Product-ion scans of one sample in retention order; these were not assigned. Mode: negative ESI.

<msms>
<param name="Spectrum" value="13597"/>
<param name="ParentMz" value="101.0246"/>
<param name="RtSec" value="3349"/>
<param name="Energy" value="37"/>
<m_z>84.9514</m_z>
<height>100</height>
</msms>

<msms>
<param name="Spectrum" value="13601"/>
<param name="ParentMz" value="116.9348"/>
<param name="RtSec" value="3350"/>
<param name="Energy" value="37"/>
<m_z>73.0297 90.9301 116.9352</m_z>
<height>25 5 100</height>
</msms>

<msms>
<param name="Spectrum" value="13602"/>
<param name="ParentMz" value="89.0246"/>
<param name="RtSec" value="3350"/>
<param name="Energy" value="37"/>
<m_z>89.0247</m_z>
<height>100</height>
</msms>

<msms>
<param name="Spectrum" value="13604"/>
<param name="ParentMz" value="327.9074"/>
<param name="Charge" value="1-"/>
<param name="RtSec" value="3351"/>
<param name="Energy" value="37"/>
<m_z>72.3999 126.9053</m_z>
<height>1 100</height>
</msms>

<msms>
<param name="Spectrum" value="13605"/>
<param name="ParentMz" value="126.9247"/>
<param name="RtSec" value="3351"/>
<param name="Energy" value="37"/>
<m_z>126.9052 127.0482</m_z>
<height>100 1</height>
</msms>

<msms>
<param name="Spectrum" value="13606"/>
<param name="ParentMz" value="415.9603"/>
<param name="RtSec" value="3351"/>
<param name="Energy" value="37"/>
<m_z>52.1017 63.0955 74.7143 77.5783 84.2220 84.3334 126.9052 148.0826 170.6673</m_z>
<height>2 2 2 2 2 2 100 2 2</height>
</msms>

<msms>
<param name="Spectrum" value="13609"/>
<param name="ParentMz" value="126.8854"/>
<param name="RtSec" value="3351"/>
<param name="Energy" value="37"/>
<m_z>126.9054</m_z>
<height>100</height>
</msms>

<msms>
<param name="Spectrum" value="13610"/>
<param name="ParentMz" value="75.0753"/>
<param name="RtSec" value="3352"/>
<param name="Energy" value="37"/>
<m_z>72.9933</m_z>
<height>100</height>
</msms>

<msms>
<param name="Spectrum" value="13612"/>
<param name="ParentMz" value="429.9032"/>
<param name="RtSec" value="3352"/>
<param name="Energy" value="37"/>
<m_z>63.0246 72.5570 72.5605 126.9054 141.0932</m_z>
<height>2 2 3 100 2</height>
</msms>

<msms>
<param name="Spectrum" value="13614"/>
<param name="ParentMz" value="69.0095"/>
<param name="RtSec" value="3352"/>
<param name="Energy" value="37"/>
<m_z>69.0095</m_z>
<height>100</height>
</msms>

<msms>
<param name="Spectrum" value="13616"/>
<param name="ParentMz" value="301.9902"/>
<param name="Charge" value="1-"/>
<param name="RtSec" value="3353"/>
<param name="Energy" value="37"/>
<m_z>62.0472 70.5058 72.4139 75.6760 109.7274 112.5533 126.9052 163.2636 188.4904 190.3054</m_z>
<height>4 4 7 3 3 3 100 3 3 4</height>
</msms>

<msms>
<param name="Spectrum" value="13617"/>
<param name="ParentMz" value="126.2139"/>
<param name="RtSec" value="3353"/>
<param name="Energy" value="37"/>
<m_z>110.3554 119.3267 126.2147</m_z>
<height>24 19 100</height>
</msms>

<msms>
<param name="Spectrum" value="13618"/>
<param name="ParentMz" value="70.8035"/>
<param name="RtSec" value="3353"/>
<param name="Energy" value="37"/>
<m_z>69.3501</m_z>
<height>100</height>
</msms>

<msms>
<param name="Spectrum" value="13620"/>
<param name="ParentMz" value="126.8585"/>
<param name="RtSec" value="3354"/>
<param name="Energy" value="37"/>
<m_z>126.9052</m_z>
<height>100</height>
</msms>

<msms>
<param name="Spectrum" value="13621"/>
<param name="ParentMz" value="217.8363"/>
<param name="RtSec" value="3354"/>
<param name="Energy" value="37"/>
<m_z>70.9867 71.8422 111.3517 112.2745 124.6349 126.9053 145.2767 167.6104 217.8363</m_z>
<height>4 10 4 4 4 47 4 3 100</height>
</msms>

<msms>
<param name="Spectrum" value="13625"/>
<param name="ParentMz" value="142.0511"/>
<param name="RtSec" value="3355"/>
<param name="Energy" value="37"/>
<m_z>114.8367</m_z>
<height>100</height>
</msms>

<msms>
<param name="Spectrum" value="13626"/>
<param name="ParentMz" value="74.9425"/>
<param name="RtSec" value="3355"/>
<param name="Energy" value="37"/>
<m_z>72.9933</m_z>
<height>100</height>
</msms>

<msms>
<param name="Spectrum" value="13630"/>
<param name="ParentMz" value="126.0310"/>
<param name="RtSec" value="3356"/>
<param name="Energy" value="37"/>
<m_z>53.0648 61.1917 79.0156</m_z>
<height>100 83 83</height>
</msms>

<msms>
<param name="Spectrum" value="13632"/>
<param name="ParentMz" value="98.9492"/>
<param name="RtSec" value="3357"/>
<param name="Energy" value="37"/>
<m_z>82.9543 98.9493</m_z>
<height>5 100</height>
</msms>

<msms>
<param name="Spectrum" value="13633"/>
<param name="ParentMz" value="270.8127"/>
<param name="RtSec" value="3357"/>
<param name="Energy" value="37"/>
<m_z>126.9053 270.8121</m_z>
<height>100 3</height>
</msms>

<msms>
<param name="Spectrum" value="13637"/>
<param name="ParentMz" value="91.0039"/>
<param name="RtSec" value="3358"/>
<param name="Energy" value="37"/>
<m_z>55.3235 61.1255 67.1551 67.3399 71.6847 72.0969 74.1189 83.5353</m_z>
<height>23 21 22 23 22 100 21 25</height>
</msms>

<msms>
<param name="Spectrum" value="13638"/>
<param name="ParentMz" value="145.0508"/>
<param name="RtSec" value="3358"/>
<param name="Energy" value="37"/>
<m_z>54.7046 98.5239 104.1447 117.1994</m_z>
<height>87 100 86 87</height>
</msms>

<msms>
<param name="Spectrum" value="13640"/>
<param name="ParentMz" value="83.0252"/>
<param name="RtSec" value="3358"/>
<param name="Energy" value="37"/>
<m_z>68.4864 72.3745 72.3780 83.0252</m_z>
<height>4 4 5 100</height>
</msms>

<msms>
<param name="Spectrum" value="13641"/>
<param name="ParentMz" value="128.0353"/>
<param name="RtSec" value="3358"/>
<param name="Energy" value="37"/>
<m_z>63.4895 72.3994 79.5116 80.9658 121.8562 128.0354</m_z>
<height>11 19 10 10 12 100</height>
</msms>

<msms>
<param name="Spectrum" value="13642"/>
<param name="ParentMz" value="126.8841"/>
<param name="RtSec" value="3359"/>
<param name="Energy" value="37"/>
<m_z>126.9053 127.0488</m_z>
<height>100 1</height>
</msms>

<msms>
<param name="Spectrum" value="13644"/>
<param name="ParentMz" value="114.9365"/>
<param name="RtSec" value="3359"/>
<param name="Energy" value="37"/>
<m_z>71.0137 73.3658 87.5087 114.9365</m_z>
<height>2 2 2 100</height>
</msms>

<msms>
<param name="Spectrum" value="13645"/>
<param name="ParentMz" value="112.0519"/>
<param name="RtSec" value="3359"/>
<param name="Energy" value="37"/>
<m_z>65.3139 66.8614 71.6213 87.8650 90.1672 96.9399 97.3829 112.0521</m_z>
<height>12 13 59 13 12 12 14 100</height>
</msms>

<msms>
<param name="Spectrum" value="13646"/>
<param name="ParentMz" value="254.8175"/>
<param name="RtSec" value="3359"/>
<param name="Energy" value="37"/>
<m_z>105.0674 126.9053 156.3168 254.8183</m_z>
<height>2 100 2 5</height>
</msms>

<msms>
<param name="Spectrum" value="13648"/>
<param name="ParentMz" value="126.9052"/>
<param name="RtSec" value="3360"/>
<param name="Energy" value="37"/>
<m_z>126.9054</m_z>
<height>100</height>
</msms>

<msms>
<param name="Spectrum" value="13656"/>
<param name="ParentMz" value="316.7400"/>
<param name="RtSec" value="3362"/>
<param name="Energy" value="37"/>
<m_z>56.9441 126.9053 136.1077 316.7399</m_z>
<height>2 18 2 100</height>
</msms>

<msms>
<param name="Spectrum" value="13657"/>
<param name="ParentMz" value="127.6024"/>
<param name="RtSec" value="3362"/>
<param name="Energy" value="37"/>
<m_z>91.0858 92.9347</m_z>
<height>97 100</height>
</msms>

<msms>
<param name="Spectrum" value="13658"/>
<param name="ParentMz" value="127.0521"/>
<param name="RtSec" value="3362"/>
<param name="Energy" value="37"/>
<m_z>126.9053 127.0487</m_z>
<height>100 1</height>
</msms>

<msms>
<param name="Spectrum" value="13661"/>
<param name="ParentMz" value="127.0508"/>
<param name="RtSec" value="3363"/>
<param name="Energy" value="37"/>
<m_z>126.9053 127.0493</m_z>
<height>100 1</height>
</msms>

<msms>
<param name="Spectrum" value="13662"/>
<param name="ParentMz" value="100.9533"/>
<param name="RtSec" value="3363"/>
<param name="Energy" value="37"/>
<m_z>84.9513</m_z>
<height>100</height>
</msms>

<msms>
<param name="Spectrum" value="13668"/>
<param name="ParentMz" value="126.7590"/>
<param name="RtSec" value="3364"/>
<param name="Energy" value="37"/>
<m_z>126.9054</m_z>
<height>100</height>
</msms>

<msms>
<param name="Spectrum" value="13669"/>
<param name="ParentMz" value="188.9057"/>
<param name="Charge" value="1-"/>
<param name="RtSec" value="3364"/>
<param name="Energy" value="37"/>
<m_z>65.9121 71.8625 73.4169 100.2314 121.6079 126.9053 183.0370</m_z>
<height>39 100 40 39 44 98 44</height>
</msms>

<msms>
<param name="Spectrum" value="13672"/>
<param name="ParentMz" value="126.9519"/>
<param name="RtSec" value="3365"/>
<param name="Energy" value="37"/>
<m_z>126.9053</m_z>
<height>100</height>
</msms>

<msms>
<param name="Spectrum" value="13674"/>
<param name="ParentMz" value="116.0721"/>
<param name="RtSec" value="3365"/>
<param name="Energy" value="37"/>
<m_z>52.3340 69.0631 73.9230 110.3278</m_z>
<height>94 100 100 94</height>
</msms>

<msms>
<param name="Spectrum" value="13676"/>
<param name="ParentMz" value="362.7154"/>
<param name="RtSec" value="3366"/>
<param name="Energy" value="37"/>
<m_z>126.9052 169.0168 308.9313 362.7160</m_z>
<height>71 6 6 100</height>
</msms>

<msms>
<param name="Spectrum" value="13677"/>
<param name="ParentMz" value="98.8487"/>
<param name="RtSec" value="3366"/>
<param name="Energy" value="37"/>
<m_z>82.9543</m_z>
<height>100</height>
</msms>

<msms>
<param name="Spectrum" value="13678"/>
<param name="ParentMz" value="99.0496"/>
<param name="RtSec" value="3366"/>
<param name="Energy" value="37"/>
<m_z>82.9543</m_z>
<height>100</height>
</msms>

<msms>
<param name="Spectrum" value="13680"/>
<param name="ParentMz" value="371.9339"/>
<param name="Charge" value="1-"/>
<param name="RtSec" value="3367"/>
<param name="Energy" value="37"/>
<m_z>126.9053</m_z>
<height>100</height>
</msms>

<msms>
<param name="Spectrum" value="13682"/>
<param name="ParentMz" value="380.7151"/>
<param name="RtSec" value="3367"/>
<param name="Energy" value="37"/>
<m_z>126.9053 380.7157</m_z>
<height>100 13</height>
</msms>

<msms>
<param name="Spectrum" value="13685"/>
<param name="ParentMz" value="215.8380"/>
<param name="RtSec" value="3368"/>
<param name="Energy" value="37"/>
<m_z>68.9775 70.8827 126.9054 215.8384</m_z>
<height>1 1 52 100</height>
</msms>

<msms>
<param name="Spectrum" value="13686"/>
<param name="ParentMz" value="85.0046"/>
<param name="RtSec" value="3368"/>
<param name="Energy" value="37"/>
<m_z>56.0038 85.0044</m_z>
<height>13 100</height>
</msms>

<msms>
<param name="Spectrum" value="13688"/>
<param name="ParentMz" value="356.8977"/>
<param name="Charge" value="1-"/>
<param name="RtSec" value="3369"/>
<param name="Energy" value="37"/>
<m_z>126.9054</m_z>
<height>100</height>
</msms>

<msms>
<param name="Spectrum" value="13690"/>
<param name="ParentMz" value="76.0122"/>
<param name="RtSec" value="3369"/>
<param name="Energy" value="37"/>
<m_z>76.0122</m_z>
<height>100</height>
</msms>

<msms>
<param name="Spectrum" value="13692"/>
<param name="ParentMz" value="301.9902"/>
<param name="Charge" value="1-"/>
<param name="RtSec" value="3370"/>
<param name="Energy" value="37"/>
<m_z>102.0563 126.9053 174.0779</m_z>
<height>4 100 1</height>
</msms>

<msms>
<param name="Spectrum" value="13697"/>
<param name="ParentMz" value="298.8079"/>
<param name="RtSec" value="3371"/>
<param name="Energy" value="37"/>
<m_z>53.7817 55.8420 59.9532 72.6028 96.6951 104.2000 126.9056 173.5857 214.5802</m_z>
<height>36 39 37 60 39 39 100 43 40</height>
</msms>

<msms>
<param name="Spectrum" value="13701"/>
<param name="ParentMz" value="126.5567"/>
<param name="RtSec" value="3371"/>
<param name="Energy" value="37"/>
<m_z>126.9053 127.0489</m_z>
<height>100 1</height>
</msms>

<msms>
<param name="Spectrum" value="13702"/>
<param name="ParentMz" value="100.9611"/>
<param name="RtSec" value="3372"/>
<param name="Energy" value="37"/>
<m_z>84.9514</m_z>
<height>100</height>
</msms>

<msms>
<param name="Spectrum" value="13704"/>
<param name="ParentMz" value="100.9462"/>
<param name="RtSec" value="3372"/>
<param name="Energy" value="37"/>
<m_z>84.9514 100.9463</m_z>
<height>4 100</height>
</msms>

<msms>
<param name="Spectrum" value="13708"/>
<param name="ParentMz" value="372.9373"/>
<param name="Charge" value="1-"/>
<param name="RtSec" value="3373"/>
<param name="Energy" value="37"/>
<m_z>70.1816 71.2274 71.2309 126.9052 293.2227</m_z>
<height>1 5 1 100 1</height>
</msms>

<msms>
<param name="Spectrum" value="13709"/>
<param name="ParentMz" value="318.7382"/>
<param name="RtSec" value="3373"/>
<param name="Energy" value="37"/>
<m_z>73.0851 126.9053 149.1756 197.0635 318.7387</m_z>
<height>5 25 5 5 100</height>
</msms>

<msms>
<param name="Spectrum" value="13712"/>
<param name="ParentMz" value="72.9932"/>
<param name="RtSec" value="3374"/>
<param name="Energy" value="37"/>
<m_z>62.6643 72.9933</m_z>
<height>13 100</height>
</msms>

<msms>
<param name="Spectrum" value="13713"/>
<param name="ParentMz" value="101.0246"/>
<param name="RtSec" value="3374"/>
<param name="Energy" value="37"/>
<m_z>84.9514</m_z>
<height>100</height>
</msms>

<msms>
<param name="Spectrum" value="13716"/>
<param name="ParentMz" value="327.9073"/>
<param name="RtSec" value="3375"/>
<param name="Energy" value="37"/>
<m_z>126.9054</m_z>
<height>100</height>
</msms>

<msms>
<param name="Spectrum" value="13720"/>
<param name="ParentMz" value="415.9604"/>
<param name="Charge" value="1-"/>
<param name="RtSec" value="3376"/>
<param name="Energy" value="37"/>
<m_z>59.7139 104.2921 124.5923 126.9054 168.4436 242.1466 289.4313</m_z>
<height>2 2 2 100 2 2 2</height>
</msms>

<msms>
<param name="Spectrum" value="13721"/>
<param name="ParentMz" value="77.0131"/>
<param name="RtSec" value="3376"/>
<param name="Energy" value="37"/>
<m_z>65.0566 72.7688 75.4281 77.0132</m_z>
<height>21 39 20 100</height>
</msms>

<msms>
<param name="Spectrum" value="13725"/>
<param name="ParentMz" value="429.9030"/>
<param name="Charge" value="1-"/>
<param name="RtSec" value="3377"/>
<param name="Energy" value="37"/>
<m_z>53.9421 72.3996 72.4032 85.3346 106.7134 126.9054 166.3909</m_z>
<height>2 3 3 2 2 100 2</height>
</msms>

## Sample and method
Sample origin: Mus musculus
MS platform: Thermo Q Exactive Plus Orbitrap
Treatment: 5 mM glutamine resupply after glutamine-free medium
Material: primary hepatocytes
Genotype: GLS2 knockout
Time: 60 min after glutamine
Sample: chromatography: Other; HILICpak VT50 2D column (150 mm x 2.0 mm, 5 µm particle size, Shodex, Japan)
Dataset: GLS2KO vs WT mouse hepatocytes
